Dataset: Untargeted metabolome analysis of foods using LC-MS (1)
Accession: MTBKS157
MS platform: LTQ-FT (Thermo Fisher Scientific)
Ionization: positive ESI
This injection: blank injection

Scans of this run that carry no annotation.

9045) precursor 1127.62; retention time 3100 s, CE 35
[
MZ=547.33|INT=100
]

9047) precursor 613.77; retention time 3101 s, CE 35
[
MZ=566.48|INT=100
MZ=578.56|INT=51
]

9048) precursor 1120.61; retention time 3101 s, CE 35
[
MZ=1120.51|INT=100
]

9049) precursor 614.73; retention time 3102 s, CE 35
[
MZ=594.20|INT=100
MZ=456.27|INT=60
MZ=605.97|INT=55
MZ=578.30|INT=54
MZ=485.13|INT=47
MZ=411.64|INT=45
MZ=335.10|INT=30
MZ=347.10|INT=28
MZ=559.63|INT=23
MZ=597.18|INT=23
]

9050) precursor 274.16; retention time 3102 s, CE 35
[
MZ=256.90|INT=100
MZ=239.06|INT=18
MZ=224.85|INT=2
]

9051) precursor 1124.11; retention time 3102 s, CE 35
[
MZ=756.65|INT=100
MZ=992.28|INT=47
MZ=1099.10|INT=34
MZ=826.98|INT=21
MZ=1012.61|INT=9
]

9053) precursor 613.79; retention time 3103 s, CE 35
[
MZ=553.40|INT=100
MZ=325.28|INT=49
MZ=569.75|INT=42
MZ=594.54|INT=34
]

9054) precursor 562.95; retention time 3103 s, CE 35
[
MZ=545.00|INT=100
MZ=313.23|INT=96
MZ=446.05|INT=66
MZ=232.97|INT=59
MZ=520.74|INT=48
MZ=461.96|INT=43
MZ=211.13|INT=32
MZ=255.11|INT=19
]

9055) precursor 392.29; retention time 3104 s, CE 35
[
MZ=191.64|INT=100
MZ=279.35|INT=94
MZ=166.84|INT=83
MZ=149.04|INT=82
MZ=343.01|INT=60
MZ=261.59|INT=54
MZ=280.17|INT=51
MZ=329.09|INT=44
MZ=149.87|INT=33
MZ=142.28|INT=32
]

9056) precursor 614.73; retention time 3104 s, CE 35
[
MZ=322.75|INT=100
MZ=381.36|INT=94
MZ=242.99|INT=88
MZ=565.38|INT=87
MZ=596.11|INT=66
MZ=492.42|INT=54
MZ=308.46|INT=54
MZ=495.63|INT=30
MZ=579.24|INT=22
]

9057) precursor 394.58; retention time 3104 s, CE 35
[
MZ=287.92|INT=100
MZ=137.99|INT=73
MZ=377.18|INT=65
]

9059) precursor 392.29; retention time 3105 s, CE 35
[
MZ=279.80|INT=100
MZ=167.86|INT=46
MZ=231.18|INT=44
MZ=149.02|INT=32
MZ=375.03|INT=29
MZ=150.04|INT=27
MZ=167.06|INT=26
MZ=141.03|INT=25
MZ=163.23|INT=21
MZ=278.81|INT=18
]

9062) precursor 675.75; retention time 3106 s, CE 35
[
MZ=657.23|INT=100
MZ=597.16|INT=56
MZ=311.92|INT=40
MZ=409.72|INT=33
MZ=449.20|INT=23
MZ=265.71|INT=22
]

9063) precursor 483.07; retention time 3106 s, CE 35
[
MZ=465.22|INT=100
MZ=473.63|INT=76
MZ=308.07|INT=73
MZ=348.40|INT=71
MZ=368.67|INT=47
]

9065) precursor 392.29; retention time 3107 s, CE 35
[
MZ=148.89|INT=100
MZ=280.07|INT=61
MZ=230.38|INT=61
MZ=260.58|INT=46
MZ=149.97|INT=46
MZ=168.14|INT=42
MZ=229.27|INT=40
MZ=356.83|INT=37
MZ=167.00|INT=36
MZ=285.44|INT=31
]

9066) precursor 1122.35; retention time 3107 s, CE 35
[
MZ=879.12|INT=100
MZ=878.34|INT=52
MZ=1108.86|INT=49
MZ=1122.02|INT=47
MZ=970.92|INT=23
MZ=790.25|INT=22
MZ=990.01|INT=20
MZ=1043.77|INT=16
]

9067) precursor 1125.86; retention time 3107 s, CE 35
[
MZ=732.36|INT=100
MZ=1065.21|INT=79
MZ=884.86|INT=67
]

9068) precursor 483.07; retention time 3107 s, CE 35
[
MZ=282.92|INT=100
MZ=435.18|INT=96
MZ=447.19|INT=84
MZ=359.66|INT=73
MZ=465.32|INT=43
MZ=127.75|INT=20
]

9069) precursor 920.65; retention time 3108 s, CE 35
[
MZ=403.73|INT=100
MZ=328.89|INT=61
MZ=796.20|INT=56
]

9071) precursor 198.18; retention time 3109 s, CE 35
[
MZ=95.00|INT=100
MZ=125.06|INT=66
MZ=179.96|INT=62
MZ=96.97|INT=57
MZ=107.04|INT=54
MZ=185.85|INT=52
MZ=68.91|INT=51
MZ=71.86|INT=50
MZ=82.95|INT=44
MZ=121.08|INT=44
]

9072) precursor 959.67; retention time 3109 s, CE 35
[
MZ=894.20|INT=100
MZ=895.96|INT=24
MZ=294.22|INT=6
]

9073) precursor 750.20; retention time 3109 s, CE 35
[
MZ=700.82|INT=100
MZ=720.77|INT=100
MZ=497.62|INT=98
MZ=705.99|INT=28
MZ=369.10|INT=19
]

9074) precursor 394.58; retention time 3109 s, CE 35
[
MZ=377.20|INT=100
MZ=207.24|INT=70
MZ=191.32|INT=38
MZ=356.60|INT=37
MZ=239.37|INT=37
MZ=359.16|INT=25
MZ=164.95|INT=15
]

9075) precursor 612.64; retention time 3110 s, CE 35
[
MZ=316.92|INT=100
MZ=515.68|INT=79
MZ=395.05|INT=79
MZ=467.23|INT=43
]

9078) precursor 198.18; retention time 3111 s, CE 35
[
MZ=83.02|INT=100
MZ=96.88|INT=89
MZ=107.04|INT=55
MZ=127.98|INT=55
MZ=99.84|INT=54
MZ=113.93|INT=53
MZ=110.86|INT=47
MZ=120.95|INT=45
MZ=138.80|INT=39
MZ=156.92|INT=36
]

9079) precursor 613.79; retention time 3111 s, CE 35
[
MZ=604.29|INT=100
MZ=510.97|INT=57
MZ=596.23|INT=27
MZ=455.24|INT=26
MZ=595.49|INT=24
MZ=336.44|INT=12
MZ=590.43|INT=10
MZ=381.37|INT=5
]

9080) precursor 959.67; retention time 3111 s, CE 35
[
MZ=941.18|INT=100
MZ=488.30|INT=82
MZ=551.95|INT=51
MZ=932.57|INT=36
MZ=881.70|INT=34
]

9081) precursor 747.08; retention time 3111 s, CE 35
[
MZ=746.97|INT=100
MZ=655.07|INT=63
MZ=710.78|INT=35
]

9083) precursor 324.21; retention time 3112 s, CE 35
[
MZ=268.27|INT=100
MZ=212.14|INT=3
]

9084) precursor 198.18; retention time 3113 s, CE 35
[
MZ=82.92|INT=100
MZ=120.98|INT=85
MZ=180.13|INT=79
MZ=106.92|INT=60
MZ=96.76|INT=47
MZ=109.02|INT=41
MZ=111.04|INT=40
MZ=156.47|INT=34
MZ=80.94|INT=31
MZ=127.93|INT=31
]

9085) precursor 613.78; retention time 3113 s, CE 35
[
MZ=595.43|INT=100
MZ=596.27|INT=57
MZ=461.77|INT=48
MZ=242.96|INT=24
]

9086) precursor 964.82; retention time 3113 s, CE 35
[
MZ=891.23|INT=100
MZ=462.26|INT=33
MZ=867.30|INT=11
]

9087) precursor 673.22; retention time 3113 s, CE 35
[
MZ=659.87|INT=100
MZ=347.72|INT=64
MZ=655.03|INT=27
]

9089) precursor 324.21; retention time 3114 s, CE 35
[
MZ=268.16|INT=100
]

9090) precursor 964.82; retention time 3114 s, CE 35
[
MZ=929.34|INT=100
MZ=758.88|INT=60
MZ=493.90|INT=22
]

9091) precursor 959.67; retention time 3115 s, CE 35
[
MZ=296.16|INT=100
MZ=252.57|INT=43
]

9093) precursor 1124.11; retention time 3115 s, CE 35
[
MZ=664.47|INT=100
MZ=471.11|INT=80
MZ=923.71|INT=19
MZ=892.65|INT=13
MZ=767.80|INT=12
]

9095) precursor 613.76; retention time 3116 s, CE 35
[
MZ=487.35|INT=100
MZ=497.11|INT=44
MZ=566.61|INT=32
]

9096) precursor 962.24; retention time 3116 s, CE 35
[
MZ=663.34|INT=100
MZ=791.77|INT=89
]

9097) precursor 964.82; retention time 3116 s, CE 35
[
MZ=511.16|INT=100
MZ=945.97|INT=40
]

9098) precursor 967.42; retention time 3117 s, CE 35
[
MZ=930.95|INT=100
]

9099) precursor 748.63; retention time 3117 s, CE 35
[
MZ=658.79|INT=100
MZ=334.90|INT=38
MZ=343.46|INT=21
MZ=544.80|INT=13
]

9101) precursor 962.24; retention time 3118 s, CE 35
[
MZ=889.42|INT=100
MZ=752.15|INT=14
MZ=461.14|INT=6
]

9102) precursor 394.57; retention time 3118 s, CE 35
[
MZ=376.39|INT=100
MZ=375.21|INT=69
MZ=221.11|INT=37
MZ=377.29|INT=19
MZ=155.13|INT=18
MZ=253.39|INT=17
MZ=99.60|INT=17
MZ=331.04|INT=15
]

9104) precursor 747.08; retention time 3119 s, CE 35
[
MZ=551.13|INT=100
]

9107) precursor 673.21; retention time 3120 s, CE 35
[
MZ=544.00|INT=100
]

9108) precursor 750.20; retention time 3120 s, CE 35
[
MZ=716.01|INT=100
]

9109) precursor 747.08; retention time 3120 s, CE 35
[
MZ=421.24|INT=100
MZ=730.67|INT=36
]

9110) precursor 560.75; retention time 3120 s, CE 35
[
MZ=543.26|INT=100
MZ=488.89|INT=95
MZ=542.51|INT=58
MZ=463.86|INT=50
]

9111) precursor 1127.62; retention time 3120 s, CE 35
[
MZ=929.78|INT=100
]

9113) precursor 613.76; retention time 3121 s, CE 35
[
MZ=463.83|INT=100
MZ=525.87|INT=19
]

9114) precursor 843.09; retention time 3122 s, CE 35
[
MZ=826.50|INT=100
MZ=819.35|INT=90
MZ=424.88|INT=64
MZ=824.69|INT=50
MZ=635.04|INT=27
]

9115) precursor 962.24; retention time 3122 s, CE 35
[
MZ=413.33|INT=100
]

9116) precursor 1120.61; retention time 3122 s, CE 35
[
MZ=1041.92|INT=100
MZ=1093.89|INT=45
MZ=1103.56|INT=43
MZ=989.82|INT=42
MZ=440.33|INT=37
MZ=979.90|INT=12
MZ=516.20|INT=12
]

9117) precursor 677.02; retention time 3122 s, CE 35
[
MZ=658.50|INT=100
MZ=427.32|INT=35
MZ=587.02|INT=30
MZ=286.17|INT=7
]

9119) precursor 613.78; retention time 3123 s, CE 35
[
MZ=595.45|INT=100
MZ=293.12|INT=55
]

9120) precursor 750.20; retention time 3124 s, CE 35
[
MZ=628.58|INT=100
MZ=733.66|INT=33
]

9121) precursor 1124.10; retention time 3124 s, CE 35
[
MZ=1024.59|INT=100
]

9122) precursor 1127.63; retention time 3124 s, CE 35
[
MZ=840.10|INT=100
MZ=811.83|INT=71
MZ=775.72|INT=27
]

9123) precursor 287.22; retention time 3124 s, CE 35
[
MZ=205.30|INT=100
MZ=228.97|INT=60
]
